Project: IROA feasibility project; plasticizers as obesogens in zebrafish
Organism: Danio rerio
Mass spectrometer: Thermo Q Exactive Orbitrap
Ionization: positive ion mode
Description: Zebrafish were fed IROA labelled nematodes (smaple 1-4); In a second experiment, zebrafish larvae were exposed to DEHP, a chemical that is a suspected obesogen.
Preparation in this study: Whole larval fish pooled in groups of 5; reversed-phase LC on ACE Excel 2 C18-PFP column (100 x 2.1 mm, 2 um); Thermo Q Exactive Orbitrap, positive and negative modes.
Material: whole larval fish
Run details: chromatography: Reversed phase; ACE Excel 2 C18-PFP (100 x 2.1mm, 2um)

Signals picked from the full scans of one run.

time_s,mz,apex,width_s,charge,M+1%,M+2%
913,125.096,2.8e5,3,1,8,-
913,81.521,4.1e4,4,-,-,-
913,84.058,4.1e4,1,-,-,-
914,221.153,1.4e5,3,1,14,-
914,280.263,5.1e4,3,1,19,-
915,84.057,4.1e4,1,-,-,-
915,85.076,8.8e4,1,-,-,-
916,429.261,1.9e5,3,1,26,-
916,90.526,1.0e5,5,-,-,-
916,424.306,5.3e4,3,1,28,-
916,434.466,3.9e4,6,-,-,-
916,84.058,4.3e4,2,-,-,-
917,81.521,4.4e4,7,-,-,-
917,84.058,4.3e4,2,-,-,-
918,327.325,3.9e4,46,-,-,-
919,283.262,4.1e4,5,-,-,-
920,808.580,1.6e5,47,-,-,-
920,289.273,4.0e4,7,-,-,-
921,90.526,1.1e5,3,-,-,-
921,84.058,4.5e4,3,-,-,-
921,394.353,5.4e4,5,1,25,-
921,338.342,5.8e4,9,-,-,-
921,356.353,4.5e4,3,-,-,-
921,433.997,3.9e4,2,-,-,-
925,81.520,3.9e4,2,-,-,-
925,119.086,2.2e5,3,1,10,-
926,90.526,9.2e4,4,-,-,-
926,356.353,4.1e4,3,1,22,-
926,217.159,4.7e4,3,-,-,-
927,221.153,1.7e5,3,1,16,-
927,85.076,1.4e5,1,-,-,-
927,333.299,3.9e4,3,-,-,-
927,228.232,4.5e4,5,1,22,-
928,350.326,6.0e4,4,1,27,-
928,331.339,1.7e5,5,1,11,-
928,84.081,4.4e4,144,-,-,-
928,684.206,4.0e4,35,-,-,-
928,81.521,4.0e4,4,-,-,-
929,434.468,4.0e4,3,1,33,-
929,433.990,4.0e4,4,-,-,-
929,149.023,1.3e5,4,1,8,-
929,279.158,1.2e5,4,1,17,-
929,167.034,3.9e4,3,-,-,-
930,251.047,9.0e4,3,1,13,-
930,407.278,7.2e4,3,1,29,-
930,84.058,4.3e4,11,-,-,-
930,429.261,6.1e4,3,1,21,-
931,85.076,1.1e5,1,-,-,-
934,286.309,5.3e4,6,1,22,-
934,71.060,4.8e4,83,-,-,-
935,135.080,8.2e4,3,-,-,-
935,371.314,5.5e4,6,1,24,-
935,81.521,4.0e4,10,-,-,-
935,119.086,3.9e4,3,-,-,-
936,99.055,1.2e5,604,-,-,-
936,85.076,1.1e5,1,-,-,-
937,311.294,1.1e5,3,1,22,-
939,85.076,8.9e4,2,-,-,-
941,223.063,1.7e5,3,1,16,10
941,190.071,5.7e4,3,-,-,-
941,149.044,3.8e4,3,-,-,-
941,559.132,2.5e5,2,1,42,36
941,519.140,1.4e5,3,1,55,31
941,537.148,9.1e4,3,1,40,38
941,433.992,4.6e4,5,1,26,-
941,297.081,4.1e4,3,1,31,-
941,167.055,4.0e4,3,-,-,-
941,331.190,1.0e5,2,1,26,-
941,925.268,4.4e4,21,-,-,-
941,83.080,3.8e4,17,-,-,-
942,84.058,4.8e4,10,-,-,-
942,104.107,5.6e4,43,-,-,-
943,95.060,6.4e4,42,-,-,-
943,71.085,5.2e4,1,-,-,-
943,84.057,6.2e4,3,-,-,-
943,94.065,5.4e4,167,-,-,-
944,83.040,4.7e4,5,-,-,-
944,71.085,1.2e5,1,-,-,-
944,389.266,4.1e4,7,-,-,-
944,109.522,1.2e5,322,-,-,-
944,393.198,7.7e4,3,-,-,-
945,90.526,1.5e5,18,-,-,-
945,148.087,4.1e4,37,-,-,-
945,256.300,2.0e5,7,-,-,-
945,243.192,5.2e4,2,-,-,-
945,83.041,4.1e4,2,-,-,-
945,83.081,4.8e4,2,-,-,-
945,71.085,1.8e5,6,-,-,-
945,88.076,1.6e5,48,-,-,-
945,235.205,7.0e4,4,-,-,-
945,85.101,6.8e4,3,-,-,-
945,411.213,4.7e4,1,-,-,-
946,304.297,1.2e5,4,-,-,-
946,85.076,2.7e5,1,-,-,-
946,245.295,9.2e4,7,-,-,-
946,219.175,8.8e4,3,-,-,-
946,81.521,5.0e4,3,-,-,-
947,84.057,6.5e4,3,-,-,-
947,90.526,1.2e5,5,-,-,-
947,84.081,4.4e4,12,-,-,-
947,83.080,5.5e4,8,-,-,-
947,924.269,4.7e4,30,-,-,-
947,437.231,1.7e5,109,-,-,-
947,434.468,5.1e4,1,-,-,-
947,85.101,6.0e4,2,-,-,-
948,242.177,1.9e5,1,-,-,-
948,808.584,1.8e5,59,-,-,-
948,732.551,6.9e4,93,-,-,-
948,356.352,6.9e4,8,-,-,-
949,84.058,6.1e4,2,-,-,-
949,81.521,4.6e4,2,-,-,-
949,422.290,1.3e5,3,1,33,-
949,646.537,5.2e4,3,1,47,-
949,313.272,4.9e4,4,-,-,-
949,127.112,2.0e5,3,1,13,-
949,85.076,1.8e5,1,-,-,-
949,99.055,1.4e5,9,-,-,-
949,113.071,4.3e4,1,-,-,-
949,427.243,1.2e5,3,1,23,-
949,370.356,5.8e4,123,-,-,-
949,270.277,4.3e4,3,-,-,-
949,83.081,4.2e4,2,-,-,-
950,405.262,1.3e5,3,1,22,-
950,809.589,8.7e4,4,-,-,-
950,331.285,8.3e4,4,-,-,-
950,109.101,4.8e4,3,-,-,-
950,84.058,6.5e4,2,-,-,-
951,84.057,6.4e4,3,-,-,-
952,81.520,4.3e4,2,-,-,-
953,90.977,1.2e5,188,-,-,-
954,90.526,1.2e5,5,-,-,-
954,433.991,4.4e4,1,-,-,-
954,83.041,4.3e4,5,-,-,-
955,85.076,1.8e5,1,-,-,-
955,84.058,5.7e4,1,-,-,-
955,393.200,6.6e4,50,-,-,-
955,434.464,4.7e4,2,1,27,-
956,90.526,9.9e4,3,-,-,-
958,84.058,5.7e4,3,-,-,-
959,90.526,8.3e4,3,-,-,-
959,433.992,4.8e4,2,-,-,-
962,809.583,8.0e4,59,-,-,-
962,337.235,3.2e5,4,1,19,3
962,369.350,1.6e5,130,-,-,-
962,332.278,2.7e5,3,1,21,3
962,259.190,4.9e4,4,-,-,-
964,80.948,8.0e4,130,-,-,-
965,88.076,1.3e5,2,-,-,-
965,85.076,8.8e4,2,-,-,-
965,256.263,2.0e5,4,1,19,-
965,313.272,1.7e5,4,1,20,-
966,255.231,8.0e4,4,1,22,-
966,429.261,3.9e4,3,1,27,-
966,389.268,8.3e4,3,1,29,-
966,83.040,3.8e4,6,-,-,-
967,88.076,1.4e5,3,-,-,-
968,427.243,4.6e4,3,1,34,-
969,127.112,2.4e5,3,1,9,-
969,422.291,6.5e4,3,1,25,-
970,88.076,1.3e5,3,-,-,-
970,80.948,7.7e4,4,-,-,-
970,282.279,1.4e5,3,1,23,-
970,107.967,6.6e4,133,-,-,-
973,90.526,7.8e4,4,-,-,-
974,85.076,1.1e5,2,-,-,-
975,88.076,1.4e5,6,-,-,-
976,85.076,1.1e5,1,-,-,-
976,80.948,8.0e4,6,-,-,-
976,702.216,4.2e4,6,1,67,49
977,453.241,8.7e4,91,-,-,-
978,84.058,5.0e4,59,-,-,-
979,782.565,3.0e5,42,-,-,-
980,85.076,9.9e4,1,-,-,-
980,90.526,8.1e4,5,-,-,-
981,74.096,5.8e4,15,-,-,-
981,88.076,1.3e5,4,-,-,-
983,434.465,5.0e4,2,-,-,-
983,445.334,2.1e5,21,-,-,-
983,90.526,7.4e4,15,-,-,-
983,452.241,2.6e5,101,-,-,-
983,462.360,2.7e5,22,1,28,-
983,85.076,1.1e5,1,-,-,-
983,80.948,7.7e4,15,-,-,-
983,95.060,7.5e4,45,-,-,-
986,446.338,5.8e4,22,-,-,-
986,405.261,4.7e4,5,-,-,-
987,88.076,1.3e5,9,-,-,-
987,85.076,9.7e4,1,-,-,-
987,434.467,4.1e4,4,-,-,-
988,87.055,5.2e4,77,-,-,-
989,179.070,5.4e4,4,1,13,-
992,85.076,8.5e4,1,-,-,-
992,88.076,1.4e5,5,-,-,-
995,85.076,7.8e4,1,-,-,-
997,167.033,7.9e4,6,1,14,-
998,279.158,1.9e5,6,1,18,-
998,436.340,8.5e4,6,1,29,-
998,71.086,6.6e4,6,-,-,-
998,429.240,4.9e4,6,1,34,-
998,80.948,7.6e4,24,-,-,-
